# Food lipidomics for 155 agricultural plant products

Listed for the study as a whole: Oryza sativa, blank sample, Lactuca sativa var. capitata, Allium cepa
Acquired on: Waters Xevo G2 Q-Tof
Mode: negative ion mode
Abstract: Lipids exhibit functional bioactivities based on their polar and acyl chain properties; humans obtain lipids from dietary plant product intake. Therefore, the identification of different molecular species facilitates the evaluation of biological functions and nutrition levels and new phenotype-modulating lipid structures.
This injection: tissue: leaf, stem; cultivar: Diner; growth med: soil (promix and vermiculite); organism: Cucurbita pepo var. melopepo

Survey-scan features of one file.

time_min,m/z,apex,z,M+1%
5.59,930.5114,5.9e2,-,-
5.59,199.8038,3.5e2,-,-
5.59,1022.5196,2.8e2,-,-
5.59,873.6795,2.2e2,-,-
5.60,197.8098,7.9e2,-,-
5.60,895.6664,6.2e2,-,-
5.60,1454.0158,4.2e2,-,-
5.60,870.6323,2.8e2,-,-
5.62,671.4652,6.9e2,-,-
5.62,899.6505,3.6e2,-,-
5.62,870.6135,3.0e2,-,-
5.67,795.6274,5.7e2,-,-
5.67,782.5505,2.9e2,-,-
5.67,485.2871,2.3e2,-,-
5.71,797.6077,7.5e2,-,-
5.71,860.4770,6.5e2,-,-
5.71,481.4777,2.5e2,-,-
5.74,137.0112,4.0e2,-,-
5.78,892.6027,6.2e2,-,-
5.78,922.5914,4.9e2,-,-
5.78,800.5507,3.5e2,-,-
5.79,1073.7244,3.5e2,-,-
5.79,953.5344,2.5e2,-,-
5.80,124.0454,5.9e2,-,-
5.80,984.6935,2.8e2,-,-
5.82,797.6173,3.2e2,-,-
5.82,148.0541,2.0e2,-,-
5.82,694.4490,2.0e2,-,-
5.82,885.6525,2.0e2,-,-
5.83,670.4471,2.9e2,-,-
5.84,896.6564,7.8e2,-,-
5.84,871.6141,7.0e2,-,-
5.84,899.6558,5.0e2,-,-
5.84,688.6071,4.0e2,1,49
5.85,841.5891,3.0e2,-,-
5.86,801.6355,6.3e2,-,-
5.86,1002.7281,1.9e2,-,-
5.87,849.6285,7.6e2,-,-
5.87,197.8136,6.8e2,-,-
5.87,843.6325,5.8e2,-,-
